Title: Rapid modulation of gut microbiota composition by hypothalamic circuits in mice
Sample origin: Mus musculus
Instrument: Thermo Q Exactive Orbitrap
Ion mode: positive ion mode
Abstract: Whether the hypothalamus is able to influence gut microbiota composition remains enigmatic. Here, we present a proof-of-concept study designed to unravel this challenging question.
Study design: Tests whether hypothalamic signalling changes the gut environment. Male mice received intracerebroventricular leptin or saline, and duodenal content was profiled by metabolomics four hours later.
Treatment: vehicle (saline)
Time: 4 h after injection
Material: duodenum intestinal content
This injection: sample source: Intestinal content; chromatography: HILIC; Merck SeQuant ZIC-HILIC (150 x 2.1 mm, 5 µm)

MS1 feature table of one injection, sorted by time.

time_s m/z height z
1155 186.0761 3.6e4 -
1155 81.0336 3.4e4 -
1161 117.1386 4.6e4 -
1165 348.0700 3.5e4 -
1168 76.0394 1.2e6 -
1168 171.1491 4.8e5 1
1168 192.9444 1.9e5 -
1168 165.9255 1.1e5 -
1168 380.3267 8.0e4 -
1168 158.9640 6.6e4 -
1168 166.0724 5.5e4 -
1168 186.0873 4.7e4 -
1168 277.9217 4.6e4 -
1168 228.1705 4.1e4 -
1168 115.1229 4.1e4 -
1168 149.0710 3.8e4 -
1168 208.1331 3.6e4 -
1171 148.9934 2.8e5 -
1171 194.1176 2.5e5 -
1171 348.2894 9.0e4 -
1171 199.1077 5.3e4 -
1171 156.1019 5.0e4 -
1171 216.1957 4.6e4 -
1171 91.0883 4.5e4 -
1171 432.2798 3.6e4 -
1174 212.1393 6.0e4 -
1174 304.2631 5.2e4 -
1174 157.1335 5.1e4 -
1174 322.2737 3.7e4 -
1174 217.1045 3.4e4 -
1174 146.0600 3.3e4 -
1174 144.1383 3.3e4 -
1174 189.1022 3.2e4 -
1174 222.1123 3.1e4 -
1181 167.9224 3.6e4 -
1184 208.9183 6.6e4 -
1184 179.1178 4.1e4 -
1184 230.9149 4.1e4 -
1184 92.0369 3.2e4 -
1184 134.0635 2.8e4 -
1187 123.9408 2.4e5 -
1187 151.0964 2.0e5 -
1187 114.0341 1.4e5 -
1187 161.1284 5.5e4 -
1187 82.9449 4.7e4 -
1187 786.5991 4.5e4 -
1187 131.1292 4.3e4 -
1187 227.9255 4.2e4 -
1187 174.1125 3.3e4 -
1187 156.0655 3.3e4 -
1187 202.1802 3.2e4 -
1190 83.0812 1.0e5 -
1190 114.0997 9.5e4 -
1197 204.1230 5.5e4 -
1200 222.1487 7.1e4 -
1200 164.1070 7.0e4 -
1200 121.9744 5.8e4 -
1200 136.0870 5.2e4 -
1200 81.0253 4.0e4 -
1200 231.1702 4.0e4 -
1200 258.1095 3.8e4 -
1200 130.0651 3.6e4 -
1200 199.9172 3.4e4 -
1200 239.1487 3.3e4 -
1200 223.9615 3.1e4 -
1203 188.1757 8.3e5 1
1203 83.0404 1.4e5 -
1203 116.0664 3.0e4 -
1216 187.0866 3.6e4 -
1219 114.0912 1.9e5 -
1219 295.2265 2.9e4 -
1222 104.1070 1.6e6 1
1222 159.1492 1.5e5 -
1222 181.9882 1.2e5 -
1222 183.9449 4.2e4 -
1222 137.0512 4.1e4 -
1222 118.0906 3.4e4 -
1222 172.0967 3.3e4 -
1226 102.0339 1.5e5 -
1226 122.5471 1.4e5 -
1226 210.9637 8.6e4 -
1226 128.1433 3.2e4 -
1229 227.0337 1.2e5 -
1229 186.0073 7.7e4 -
1229 171.0056 6.8e4 -
1229 213.0182 6.3e4 -
1229 142.0974 5.8e4 -
1229 241.9614 5.7e4 -
1229 255.9437 3.8e4 -
1229 61.0844 3.5e4 -
1232 208.0393 4.1e5 1
1232 225.0294 3.7e5 -
1232 125.9859 2.7e5 -
1232 193.9737 2.7e5 -
1232 108.0575 1.9e5 -
1232 139.0179 8.4e4 -
1232 140.0015 7.4e4 -
1232 313.9606 7.2e4 -
1232 251.9901 6.3e4 -
1232 220.9344 6.0e4 -
1232 296.9703 5.9e4 -
1232 312.9426 5.9e4 -
1232 207.9893 5.3e4 -
1232 222.0549 5.0e4 -
1232 227.9537 4.8e4 -
1232 115.0725 4.0e4 -
1232 134.1062 3.8e4 -
1232 92.0369 3.6e4 -
1232 75.0571 3.6e4 -
1232 196.1081 3.5e4 -
1232 183.0765 3.1e4 -
1232 146.0600 3.0e4 -
1235 181.0284 7.0e5 1
1235 129.1385 6.5e4 -
1235 325.2928 4.5e4 -
1238 104.0706 1.1e6 -
1238 76.0394 7.5e5 -
1238 60.0811 4.7e5 -
1238 184.0029 3.5e5 -
1238 186.0186 1.4e5 -
1238 268.9803 8.3e4 -
1238 203.0086 6.3e4 -
1238 441.3400 5.0e4 -
1238 230.2113 4.8e4 -
1238 195.1129 3.7e4 -
1238 167.0927 3.0e4 -
1242 130.1590 1.1e6 -
1242 69.0449 1.8e5 -
1242 180.0879 5.7e4 -
1242 244.0352 5.2e4 -
1242 401.3239 3.4e4 -
1242 432.2796 3.1e4 -
1245 83.0399 1.3e5 -
1245 118.1226 3.9e4 -
1245 68.0496 3.8e4 -
1245 239.1488 3.8e4 -
1245 152.0541 3.7e4 -
1245 224.1392 3.6e4 -
1245 182.1540 3.4e4 -
1245 118.0818 2.9e4 -
1248 123.0553 1.3e6 -
1248 144.9821 1.2e6 -
1248 132.0768 1.0e6 -
1248 114.0627 2.8e5 -
1248 213.1233 4.3e4 -
1248 151.0551 3.9e4 -
1248 158.1539 3.7e4 -
1248 144.1383 3.6e4 -
1248 141.1386 3.6e4 -
1248 245.1858 3.3e4 -
1248 155.9739 3.2e4 -
1251 89.0791 6.2e4 -
1251 267.1715 3.4e4 -
1251 134.0635 3.1e4 -
1251 200.9965 2.9e4 -
1254 90.0942 6.6e4 -
1254 95.0635 3.0e4 -
1258 538.5189 4.4e4 -
1264 95.0565 3.0e4 -
1267 114.0740 6.4e4 -
1267 199.1077 3.7e4 -
1267 168.0655 3.2e4 -
1270 124.0393 2.8e4 -
1274 110.0600 1.2e5 -
1274 114.0990 8.0e4 -
1274 114.0344 7.1e4 -
1274 167.0927 3.7e4 -
1274 198.1236 3.7e4 -
1274 392.3156 3.5e4 -
1274 156.1131 3.3e4 -
1274 355.2834 3.2e4 -
1274 156.0655 3.1e4 -
1277 83.0406 9.6e4 -
1280 167.9225 3.2e4 -
1280 136.1121 2.9e4 -
1283 217.1046 3.6e4 -
1283 282.1195 3.1e4 -
1283 378.3362 3.1e4 -
1287 136.0870 2.8e4 -
1290 83.0578 3.2e5 -
1290 130.0611 3.3e4 -
1293 173.0433 5.2e4 -
1293 170.1287 2.9e4 -
1296 187.0865 3.5e4 -
1296 189.1022 3.1e4 -
1296 350.3051 2.9e4 -
1303 146.0600 3.1e4 -
1303 75.0571 2.8e4 -
1306 89.1073 1.5e6 1
1306 84.0663 5.4e4 -
1306 128.1433 3.6e4 -
1306 183.0877 3.1e4 -
1306 95.0240 3.1e4 -
1306 354.3265 3.1e4 -
1309 353.2681 3.0e4 -
1316 97.0634 3.6e4 -
1319 92.0368 3.3e4 -
1322 114.0624 1.7e5 -
1322 154.0610 3.1e4 -
1322 177.0771 3.0e4 -
1332 76.0393 5.9e5 -
1332 245.1856 3.9e4 -
1332 188.1281 3.3e4 -
1332 183.0918 3.2e4 -
1332 160.0756 2.9e4 -
1332 226.1548 2.9e4 -
1332 208.1331 2.9e4 -
1335 83.0811 1.3e5 -
1348 105.1104 6.4e4 -
1348 202.1801 3.4e4 -
1348 174.1124 3.2e4 -
1348 637.5579 3.0e4 -
1351 76.0393 5.8e5 -
1351 114.0623 2.3e5 -
1351 83.0398 1.3e5 -
1351 209.9459 1.2e5 -
1351 240.9436 4.0e4 -
1351 154.0610 3.3e4 -
1351 117.0658 3.3e4 -
1351 224.1278 3.3e4 -
1351 268.9802 3.3e4 -
1351 195.1128 3.2e4 -
1351 480.3677 3.2e4 -
1351 218.9810 3.1e4 -
1351 355.2833 3.0e4 -
1354 183.9887 6.8e4 -
1354 95.0240 3.6e4 -
1354 127.0614 3.3e4 -
1354 182.1539 3.0e4 -
1354 61.0844 2.9e4 -
1354 189.1022 2.8e4 -
1358 215.9797 3.1e4 -
1361 165.0509 3.2e4 -
1364 187.0865 4.2e4 -
1364 585.3344 3.6e4 -
1364 424.3054 2.9e4 -
1367 144.1383 3.6e4 -
1370 114.0628 1.7e5 -
1370 194.0923 3.4e4 -
1374 104.1070 1.0e6 -
1374 141.1134 6.3e5 -
1374 239.6420 1.3e5 2
1374 294.2272 3.4e4 -
1374 186.0185 3.2e4 -
1374 111.0441 3.1e4 -
1374 180.1381 3.0e4 -
1374 206.1539 3.0e4 -
1380 376.3413 4.2e4 -
1383 142.9480 1.0e5 -
1383 84.0663 4.6e4 -
1383 230.2113 4.3e4 -
1383 239.1488 3.0e4 -
1383 208.1331 2.9e4 -
1386 132.0967 3.6e4 -
1386 177.0771 3.4e4 -
1386 124.0427 3.1e4 -
1390 286.6916 9.5e4 -
1390 175.9542 6.0e4 -
1390 331.2829 3.3e4 -
1390 149.0710 3.0e4 -
1390 126.1277 3.0e4 -
1393 144.9821 1.3e6 -
1393 90.9766 1.3e5 -
1393 142.9385 4.4e4 -
1393 292.2267 4.0e4 -
1393 137.1073 3.8e4 -
1393 350.3048 3.4e4 -
1393 156.0654 3.3e4 -
1393 158.9219 3.0e4 -
1396 227.9254 4.4e4 -
1396 95.0240 3.9e4 -
1396 322.2737 3.4e4 -
1396 637.5569 3.0e4 -
1396 348.0697 2.9e4 -
1409 254.6529 5.9e4 -
1412 111.0441 3.1e4 -
1415 83.0583 3.0e5 -
1415 168.1230 1.8e5 -
1415 114.0626 1.8e5 -
1415 141.0481 3.4e4 -
1419 135.0028 9.0e4 -
1419 114.0995 5.1e4 -
1419 196.1080 4.6e4 -
1419 114.0737 4.4e4 -
1419 75.0917 3.8e4 -
1419 83.0520 3.6e4 -
1419 159.1240 3.2e4 -
1419 538.5186 2.9e4 -
1419 758.5677 2.9e4 -
1422 174.1124 3.1e4 -
1425 146.0964 3.7e4 -
1428 83.0811 1.2e5 -
1428 211.9463 4.0e4 -
1428 354.3266 2.9e4 -
1428 298.2737 2.8e4 -
1431 144.9821 1.2e6 -
1431 130.1590 1.0e6 -
1431 184.9855 5.7e5 1
1431 199.0011 2.6e5 -
1431 226.0119 2.0e5 -
1431 139.9879 1.8e5 -
1431 200.9966 8.9e4 -
1431 181.0144 8.4e4 -
1431 243.0020 7.3e4 -
1431 141.9833 6.6e4 -
1431 203.9711 6.4e4 -
1431 215.9837 5.5e4 -
1431 438.3208 3.9e4 -
1431 208.1331 3.8e4 -
1431 156.1131 3.6e4 -
1431 217.9793 3.5e4 -
1431 188.1281 3.5e4 -
1431 111.0202 3.4e4 -
1431 211.1077 3.3e4 -
1431 188.9785 3.2e4 -
1435 201.9756 1.8e5 -
1435 432.2798 3.9e4 -
1435 183.0099 2.9e4 -
1444 228.0073 8.8e4 -
1448 195.9934 4.7e4 -
1448 325.2928 3.9e4 -
1457 170.0811 4.0e4 -
1457 239.1487 3.9e4 -
1460 142.9385 3.5e4 -
1460 244.9975 3.2e4 -
1460 198.1236 3.2e4 -
1460 138.1157 2.9e4 -
1467 105.1103 3.0e4 -
1473 114.0623 1.6e5 -
1473 131.5335 3.9e4 -
1473 149.0710 3.4e4 -
1473 85.0607 3.1e4 -
1483 225.2072 1.1e5 -
1483 224.1392 4.5e4 -
1483 354.2787 4.0e4 -
1483 225.1232 3.4e4 -
1486 144.9821 1.4e6 -
1493 95.0635 3.9e4 -
1496 76.0394 5.2e5 -
1496 480.3681 2.9e4 -
1499 104.0706 1.0e6 -
1499 114.0622 1.5e5 -
1499 218.9810 4.7e4 -
1499 226.9361 4.6e4 -
1499 114.0997 3.6e4 -
1499 130.0651 2.9e4 -
1502 118.1226 3.6e4 -
1509 115.1229 4.0e4 -
1509 214.1184 3.6e4 -
1509 162.0761 3.0e4 -
1509 283.1034 2.9e4 -
1512 354.3266 3.4e4 -
1512 139.0947 2.9e4 -
1515 227.9254 4.5e4 -
1515 151.0551 3.8e4 -
1515 187.0865 3.7e4 -
1515 132.0967 3.3e4 -
1515 74.0713 3.0e4 -
1521 132.0768 1.1e6 -
1521 154.0599 6.6e4 -
1525 144.9821 1.5e6 -
1525 76.0393 5.0e5 -
1525 239.1488 4.4e4 -
1525 199.1077 3.8e4 -
1534 162.0583 2.9e4 -
1540 83.0494 2.9e4 -
1544 144.9821 1.4e6 -
1544 277.9217 8.2e4 -
1544 424.3050 2.9e4 -
1547 214.1549 3.6e4 -
1550 130.1590 8.2e5 -
1550 199.9171 4.7e4 -
1550 118.0661 4.1e4 -
1550 152.0221 3.4e4 -
1550 137.0512 3.1e4 -
1553 79.9898 4.9e5 -
1553 83.0681 5.0e4 -
1553 331.2827 3.2e4 -
1553 225.1233 3.0e4 -
1553 134.1176 3.0e4 -
1553 155.9739 2.9e4 -
1553 202.1801 2.9e4 -
1553 227.1388 2.9e4 -
1557 228.1705 3.5e4 -
1557 174.1237 3.4e4 -
1557 81.0259 3.3e4 -
1557 355.2834 3.0e4 -
1557 204.0867 2.9e4 -
1560 76.0393 5.7e5 -
1560 141.9581 6.8e4 -
1560 293.8955 5.6e4 -
1560 134.9664 3.4e4 -
1560 139.0946 2.9e4 -
1569 74.0601 5.4e5 -
1569 355.3396 6.2e4 -
1569 95.0632 5.0e4 -
1569 350.3048 3.6e4 -
1569 136.0870 3.3e4 -
1573 107.9668 1.7e6 -
1573 116.0706 1.5e6 -
